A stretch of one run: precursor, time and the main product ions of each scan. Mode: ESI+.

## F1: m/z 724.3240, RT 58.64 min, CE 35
(308.123, 8)
(400.278, 4)
(417.267, 100)
(418.323, 12)
(538.361, 6)
(595.277, 9)
(596.419, 7)
(706.431, 10)

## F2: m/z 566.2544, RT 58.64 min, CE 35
(241.284, 6)
(259.188, 7)
(271.075, 56)
(272.188, 20)
(388.412, 35)
(419.277, 46)
(433.130, 29)
(434.081, 14)
(435.260, 11)
(436.259, 43)
(437.274, 19)
(473.238, 17)
(490.327, 12)
(491.461, 12)
(503.294, 4)
(504.354, 6)
(547.331, 21)
(548.351, 100)

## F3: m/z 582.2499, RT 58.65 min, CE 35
(274.244, 8)
(275.285, 8)
(299.174, 15)
(300.160, 5)
(308.258, 4)
(325.231, 5)
(404.394, 4)
(417.346, 10)
(434.403, 12)
(435.279, 67)
(452.243, 15)
(453.269, 37)
(489.166, 10)
(506.348, 8)
(507.316, 15)
(546.253, 4)
(563.426, 26)
(564.372, 100)

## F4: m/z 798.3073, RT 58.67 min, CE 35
(576.249, 10)
(651.305, 89)
(668.410, 6)
(669.409, 21)
(705.333, 8)
(723.422, 5)
(780.318, 100)

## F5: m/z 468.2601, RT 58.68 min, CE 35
(217.142, 6)
(290.268, 24)
(300.330, 18)
(318.262, 30)
(367.280, 11)
(450.287, 100)

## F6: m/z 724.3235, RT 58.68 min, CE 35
(308.094, 6)
(417.215, 100)
(418.281, 13)
(538.336, 5)
(577.432, 4)
(595.392, 6)
(596.364, 5)
(706.377, 9)

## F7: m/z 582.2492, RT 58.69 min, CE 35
(273.292, 5)
(274.089, 13)
(275.133, 14)
(299.215, 10)
(300.184, 9)
(308.244, 5)
(350.216, 5)
(407.224, 5)
(417.215, 13)
(434.425, 8)
(435.354, 100)
(451.309, 5)
(452.347, 21)
(453.216, 40)
(489.332, 10)
(507.383, 17)
(546.289, 10)
(563.690, 57)
(564.375, 86)
(565.159, 5)
(572.452, 6)

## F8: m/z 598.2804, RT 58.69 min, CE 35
(291.156, 6)
(323.313, 9)
(366.183, 10)
(367.168, 4)
(395.113, 4)
(419.307, 14)
(426.139, 6)
(437.397, 7)
(451.265, 48)
(452.302, 4)
(469.237, 100)
(470.214, 7)
(473.163, 4)
(523.224, 30)
(548.370, 37)
(554.196, 5)
(566.312, 95)
(579.242, 4)
(580.356, 88)

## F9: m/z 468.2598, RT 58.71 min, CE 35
(217.203, 5)
(290.196, 21)
(300.289, 15)
(318.258, 33)
(367.190, 13)
(450.357, 100)

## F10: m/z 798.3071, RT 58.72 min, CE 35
(377.249, 4)
(576.267, 11)
(651.407, 88)
(668.388, 5)
(669.361, 23)
(705.387, 4)
(762.442, 4)
(780.296, 100)

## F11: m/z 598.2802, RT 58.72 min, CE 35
(291.244, 8)
(323.233, 7)
(366.347, 5)
(395.301, 4)
(419.353, 12)
(426.272, 5)
(437.233, 9)
(451.325, 38)
(469.288, 76)
(470.311, 4)
(505.362, 8)
(523.270, 17)
(536.425, 4)
(548.389, 32)
(566.285, 100)
(580.332, 99)

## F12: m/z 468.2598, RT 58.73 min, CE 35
(217.165, 8)
(272.243, 5)
(290.214, 28)
(291.239, 13)
(300.295, 24)
(301.352, 9)
(318.197, 32)
(319.301, 18)
(328.209, 6)
(367.106, 20)
(368.273, 7)
(450.296, 100)
(451.366, 83)

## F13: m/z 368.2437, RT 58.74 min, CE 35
(168.016, 18)
(185.163, 17)
(221.211, 5)
(245.168, 5)
(263.213, 71)
(295.188, 73)
(336.260, 68)
(350.339, 100)
(351.330, 8)
(359.328, 5)

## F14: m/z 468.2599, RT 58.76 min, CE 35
(217.125, 5)
(290.182, 22)
(300.251, 13)
(318.262, 32)
(367.215, 13)
(450.260, 100)

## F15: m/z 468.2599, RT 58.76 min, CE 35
(217.197, 7)
(290.214, 25)
(291.226, 8)
(300.249, 20)
(301.256, 6)
(318.220, 35)
(319.310, 10)
(328.126, 4)
(367.128, 18)
(368.218, 7)
(450.295, 100)
(451.298, 40)

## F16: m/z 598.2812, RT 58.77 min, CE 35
(291.213, 7)
(366.063, 4)
(419.319, 15)
(437.301, 6)
(451.327, 37)
(469.267, 51)
(523.333, 15)
(548.285, 24)
(554.338, 4)
(565.718, 10)
(566.407, 100)
(580.255, 90)

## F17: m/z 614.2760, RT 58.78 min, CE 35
(307.212, 5)
(339.221, 11)
(382.224, 8)
(453.299, 5)
(467.377, 20)
(485.326, 100)
(539.334, 14)
(564.246, 4)
(582.310, 29)
(596.178, 23)

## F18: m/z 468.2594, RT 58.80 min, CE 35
(217.115, 7)
(290.219, 24)
(300.247, 19)
(318.244, 34)
(328.139, 4)
(367.190, 17)
(450.322, 100)
(451.285, 17)

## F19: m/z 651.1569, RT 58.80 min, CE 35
(271.093, 100)
(433.057, 6)
(475.200, 4)
(519.152, 67)
(565.134, 5)

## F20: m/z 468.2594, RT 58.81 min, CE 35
(290.223, 7)
(291.267, 17)
(292.303, 4)
(300.268, 5)
(301.289, 16)
(318.397, 11)
(319.274, 24)
(320.231, 4)
(368.209, 14)
(405.689, 16)
(451.322, 100)
(452.288, 27)

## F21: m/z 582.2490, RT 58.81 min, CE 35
(274.171, 13)
(275.234, 5)
(309.326, 5)
(324.186, 4)
(350.156, 4)
(435.271, 100)
(436.245, 27)
(453.202, 36)
(454.257, 7)
(507.272, 12)
(508.301, 6)
(564.244, 40)
(565.248, 13)

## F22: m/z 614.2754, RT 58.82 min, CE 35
(307.302, 4)
(339.259, 10)
(382.262, 7)
(435.368, 5)
(453.211, 5)
(467.366, 21)
(485.299, 100)
(539.362, 15)
(564.244, 7)
(566.366, 4)
(582.277, 17)
(595.408, 7)
(596.362, 19)

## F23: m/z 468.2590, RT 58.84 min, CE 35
(218.245, 4)
(290.251, 9)
(291.199, 18)
(300.231, 6)
(301.269, 15)
(318.182, 10)
(319.194, 27)
(320.325, 4)
(368.153, 16)
(405.730, 10)
(451.291, 100)
(452.298, 20)

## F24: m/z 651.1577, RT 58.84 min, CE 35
(271.081, 100)
(433.078, 6)
(519.219, 62)
(565.222, 6)

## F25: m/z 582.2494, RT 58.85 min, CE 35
(274.126, 12)
(275.234, 5)
(306.175, 7)
(309.257, 5)
(324.220, 7)
(350.203, 5)
(435.246, 100)
(436.254, 27)
(453.188, 34)
(454.216, 8)
(507.320, 14)
(508.395, 5)
(564.276, 43)
(565.299, 11)

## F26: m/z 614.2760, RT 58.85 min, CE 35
(339.300, 9)
(382.246, 9)
(435.171, 7)
(467.317, 22)
(485.346, 100)
(539.360, 14)
(564.319, 4)
(582.388, 19)
(595.485, 19)
(596.282, 26)

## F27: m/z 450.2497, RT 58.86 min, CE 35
(244.208, 28)
(272.214, 38)
(274.280, 6)
(290.332, 4)
(300.211, 100)
(318.327, 16)
(422.289, 26)
(432.293, 12)

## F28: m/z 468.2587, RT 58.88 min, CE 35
(218.223, 5)
(291.251, 16)
(301.264, 14)
(318.246, 9)
(319.260, 27)
(367.376, 5)
(368.200, 13)
(405.707, 8)
(451.324, 100)
(452.362, 21)

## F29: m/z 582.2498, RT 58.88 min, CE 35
(274.050, 15)
(275.227, 5)
(306.079, 11)
(309.216, 6)
(324.181, 11)
(350.263, 5)
(435.282, 100)
(436.317, 26)
(453.204, 38)
(454.312, 7)
(507.301, 13)
(508.390, 7)
(564.256, 53)
(565.281, 13)

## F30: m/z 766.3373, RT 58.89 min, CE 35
(276.156, 7)
(316.308, 4)
(327.171, 7)
(344.244, 5)
(345.277, 22)
(362.091, 5)
(379.229, 7)
(404.302, 4)
(455.333, 4)
(473.369, 16)
(474.357, 18)
(491.358, 8)
(584.434, 6)
(601.332, 65)
(602.341, 7)
(619.314, 85)
(637.374, 16)
(704.491, 9)
(730.497, 5)
(748.337, 100)

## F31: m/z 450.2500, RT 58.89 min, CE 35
(244.304, 30)
(272.230, 39)
(274.177, 5)
(300.192, 100)
(318.331, 15)
(422.392, 22)
(432.280, 13)

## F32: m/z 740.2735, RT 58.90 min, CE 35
(433.308, 8)
(508.201, 6)
(518.269, 19)
(557.335, 4)
(565.371, 22)
(566.458, 8)
(570.188, 6)
(575.473, 11)
(593.324, 63)
(610.718, 13)
(611.399, 57)
(647.306, 9)
(664.780, 4)
(665.432, 23)
(704.485, 6)
(722.190, 100)
(723.078, 5)

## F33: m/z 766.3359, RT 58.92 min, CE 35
(276.226, 7)
(316.157, 4)
(327.200, 5)
(344.038, 6)
(345.273, 23)
(379.235, 7)
(404.326, 7)
(473.267, 16)
(474.309, 23)
(491.416, 9)
(584.369, 4)
(601.369, 69)
(602.375, 6)
(619.345, 80)
(637.315, 24)
(704.397, 14)
(730.369, 5)
(731.434, 4)
(748.325, 100)

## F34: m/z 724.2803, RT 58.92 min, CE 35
(577.380, 20)
(706.267, 100)

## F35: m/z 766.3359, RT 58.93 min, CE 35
(276.221, 7)
(327.283, 6)
(345.196, 24)
(362.289, 4)
(379.227, 7)
(404.288, 5)
(455.328, 5)
(473.230, 15)
(474.279, 21)
(491.326, 10)
(601.364, 61)
(602.366, 21)
(619.361, 76)
(620.369, 13)
(637.255, 27)
(638.420, 4)
(704.397, 11)
(730.453, 4)
(748.329, 100)
(749.356, 26)

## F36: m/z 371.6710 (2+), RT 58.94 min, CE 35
(129.965, 27)
(153.060, 7)
(287.627, 5)
(298.670, 21)
(307.207, 25)
(318.276, 6)
(334.257, 42)
(339.584, 7)
(340.257, 16)
(353.417, 10)
(355.686, 100)
(356.337, 10)
(362.006, 9)
(363.126, 35)
(379.251, 6)
(461.382, 13)
(581.374, 12)
(588.344, 4)
(590.397, 10)
(613.312, 68)
(614.428, 4)

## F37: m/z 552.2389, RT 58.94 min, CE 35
(179.044, 8)
(233.074, 5)
(259.177, 7)
(261.209, 7)
(274.128, 5)
(302.265, 8)
(372.361, 14)
(373.375, 20)
(387.296, 16)
(390.312, 14)
(405.252, 23)
(459.272, 10)
(477.250, 5)
(506.266, 5)
(534.231, 100)

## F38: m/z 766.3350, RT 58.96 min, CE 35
(276.218, 6)
(327.216, 6)
(344.326, 5)
(345.296, 19)
(379.267, 7)
(404.429, 4)
(455.349, 5)
(472.772, 5)
(473.472, 14)
(474.401, 17)
(491.381, 9)
(584.351, 4)
(601.359, 63)
(602.439, 7)
(619.361, 75)
(637.281, 20)
(704.484, 11)
(730.371, 5)
(748.354, 100)

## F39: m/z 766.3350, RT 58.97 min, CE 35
(276.284, 7)
(327.231, 7)
(345.287, 20)
(362.257, 4)
(379.255, 7)
(404.396, 5)
(455.304, 4)
(473.284, 14)
(474.302, 20)
(491.348, 9)
(601.351, 63)
(602.401, 17)
(619.361, 76)
(620.374, 13)
(637.235, 24)
(704.527, 11)
(730.413, 5)
(748.385, 100)
(749.492, 16)

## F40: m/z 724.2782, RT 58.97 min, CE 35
(577.375, 20)
(706.269, 100)

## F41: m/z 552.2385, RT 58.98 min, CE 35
(178.955, 7)
(233.058, 5)
(259.205, 9)
(261.167, 8)
(274.065, 6)
(302.247, 8)
(372.288, 17)
(373.305, 27)
(387.271, 17)
(390.300, 14)
(405.234, 23)
(423.180, 5)
(459.267, 13)
(487.544, 4)
(534.232, 100)

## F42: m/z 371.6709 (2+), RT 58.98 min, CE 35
(130.012, 23)
(153.086, 4)
(272.228, 4)
(273.396, 5)
(298.931, 16)
(307.168, 26)
(324.224, 5)
(334.290, 30)
(339.294, 6)
(340.299, 21)
(347.271, 4)
(353.303, 20)
(354.356, 6)
(355.704, 100)
(356.325, 20)
(362.273, 20)
(363.243, 28)
(461.271, 8)
(581.398, 8)
(590.355, 6)
(613.327, 47)
(614.422, 4)

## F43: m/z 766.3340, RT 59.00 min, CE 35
(276.168, 6)
(327.184, 7)
(345.255, 22)
(362.272, 5)
(379.188, 7)
(404.312, 5)
(473.302, 15)
(474.251, 22)
(491.377, 8)
(601.365, 64)
(602.405, 15)
(619.366, 78)
(620.361, 11)
(637.226, 26)
(704.420, 12)
(730.402, 4)
(748.370, 100)
(749.384, 16)

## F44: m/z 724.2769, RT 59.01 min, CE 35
(577.266, 20)
(706.246, 100)

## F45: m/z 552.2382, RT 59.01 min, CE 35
(161.983, 4)
(178.999, 9)
(232.997, 4)
(259.156, 9)
(261.224, 9)
(274.149, 6)
(302.239, 11)
(372.300, 26)
(373.312, 42)
(374.300, 6)
(387.265, 21)
(390.185, 17)
(405.210, 26)
(459.333, 12)
(533.762, 17)
(534.370, 100)

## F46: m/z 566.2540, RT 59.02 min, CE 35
(179.034, 6)
(271.061, 22)
(272.127, 5)
(274.110, 8)
(388.388, 8)
(419.265, 100)
(433.108, 9)
(436.377, 8)
(437.242, 24)
(491.408, 9)
(547.467, 8)
(548.302, 27)

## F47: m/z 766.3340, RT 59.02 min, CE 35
(276.137, 7)
(327.239, 5)
(328.239, 6)
(345.226, 18)
(346.209, 9)
(379.311, 6)
(473.387, 6)
(474.292, 22)
(475.233, 16)
(492.395, 6)
(601.529, 15)
(602.400, 49)
(603.344, 22)
(619.561, 17)
(620.375, 63)
(621.415, 22)
(637.522, 7)
(638.280, 20)
(639.370, 7)
(705.456, 9)
(731.377, 5)
(749.326, 100)
(750.358, 34)

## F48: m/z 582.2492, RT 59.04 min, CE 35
(177.012, 7)
(274.191, 9)
(275.234, 13)
(288.191, 8)
(306.065, 51)
(309.317, 7)
(324.135, 49)
(417.383, 5)
(435.213, 54)
(452.534, 7)
(453.249, 42)
(507.209, 17)
(538.403, 4)
(563.502, 18)
(564.316, 100)

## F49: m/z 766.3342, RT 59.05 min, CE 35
(276.221, 5)
(327.339, 7)
(328.225, 5)
(345.197, 19)
(346.185, 9)
(379.194, 4)
(380.214, 4)
(473.256, 5)
(474.354, 25)
(475.281, 16)
(491.274, 4)
(492.318, 6)
(601.519, 15)
(602.387, 54)
(603.455, 24)
(619.418, 15)
(620.379, 71)
(621.355, 22)
(637.259, 5)
(638.263, 22)
(639.246, 7)
(705.455, 10)
(749.357, 100)
(750.366, 37)

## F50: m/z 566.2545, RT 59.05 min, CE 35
(179.015, 6)
(271.127, 23)
(272.174, 4)
(274.176, 6)
(388.373, 10)
(419.244, 100)
(433.199, 12)
(436.496, 10)
(437.253, 18)
(490.216, 4)
(491.261, 7)
(547.419, 7)
(548.286, 27)

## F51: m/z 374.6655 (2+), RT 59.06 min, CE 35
(129.026, 5)
(130.010, 6)
(147.056, 7)
(171.039, 6)
(223.300, 5)
(241.226, 40)
(267.677, 5)
(274.244, 20)
(275.188, 100)
(276.268, 5)
(281.716, 6)
(287.951, 8)
(290.256, 13)
(310.181, 14)
(326.150, 6)
(327.225, 6)
(343.338, 51)
(345.272, 47)
(352.311, 10)
(356.368, 19)
(357.255, 26)
(365.578, 15)
(366.214, 28)
(451.275, 7)
(473.638, 16)
(474.384, 50)
(508.229, 49)
(619.542, 7)

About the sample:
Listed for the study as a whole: Petroselinum crispum, blank sample
Acquired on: LTQ-FT (Thermo Fisher Scientific)
This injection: treatment: cultivation shelf grown; tissue: root; cultivar: Paramount
Dataset: LC-MS analysis of parsley
Accession: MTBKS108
